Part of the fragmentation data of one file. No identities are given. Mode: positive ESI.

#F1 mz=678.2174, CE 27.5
320.0917 100
678.2155 12

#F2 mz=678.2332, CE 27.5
292.0964 4
320.0916 100
678.2304 5

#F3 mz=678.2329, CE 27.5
320.0915 100
678.2322 7

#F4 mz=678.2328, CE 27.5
318.0771 2
319.0847 7
320.0915 57
321.0977 3
322.1076 3
334.1068 14
335.1122 3
336.1240 9
346.1077 3
614.1815 4
616.1957 4
628.1958 3
632.1949 5
634.2073 5
646.2108 7
648.2237 8
660.2220 5
678.2333 100

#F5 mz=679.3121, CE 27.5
447.2190 3
460.2240 10
461.2331 9
473.2343 3
492.2515 3
505.2216 6
533.2547 67
534.2581 3
535.2607 3
564.2366 2
593.2759 78
679.3140 100

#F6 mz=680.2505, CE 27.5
304.0611 1
318.0778 1
319.0837 9
320.0909 21
321.0988 3
322.1069 3
334.1072 14
335.1102 7
336.1203 7
442.1293 10
443.1382 1
456.1438 9
457.1518 8
484.1769 1
648.2224 18
650.1990 2
664.2169 5
680.2477 100

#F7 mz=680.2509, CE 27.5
319.0830 9
320.0891 10
322.1061 7
334.1069 16
335.1101 10
336.1217 4
424.1200 2
442.1281 12
443.1380 2
456.1445 5
457.1514 7
470.1606 3
484.1770 3
634.2091 2
648.2228 15
650.2007 2
664.2184 5
680.2479 100

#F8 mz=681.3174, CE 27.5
58.0661 52
237.0903 4
265.0858 37
282.0879 8
297.1122 39
299.1276 4
307.0836 4
308.0885 5
322.1086 15
323.1123 19
342.1697 100
442.1290 10
443.1328 33
472.1374 18
473.1427 62
518.1419 11
519.1475 60

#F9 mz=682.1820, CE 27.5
58.0661 1
305.0657 1
306.0759 37
320.0890 2
322.1084 1
334.1078 1
335.1040 5
364.0802 1
467.1241 10
608.1401 3
624.1417 4
634.1266 1
636.1379 3
638.1561 7
652.1355 17
666.1536 10
666.2532 1
682.1816 100

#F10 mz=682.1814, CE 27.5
58.0661 2
143.9018 1
306.0763 27
306.8586 2
320.0916 2
321.0943 2
335.1033 3
397.9562 1
467.1236 3
486.6956 1
526.6454 1
587.8124 1
593.5344 2
624.1403 3
638.1552 6
652.1342 15
666.1529 10
682.1811 100

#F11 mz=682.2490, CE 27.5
320.0917 100
682.2496 26

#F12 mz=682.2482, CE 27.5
320.0916 100
682.2493 24

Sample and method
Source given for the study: Coptis chinensis
Mass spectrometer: Q Exactive
Study: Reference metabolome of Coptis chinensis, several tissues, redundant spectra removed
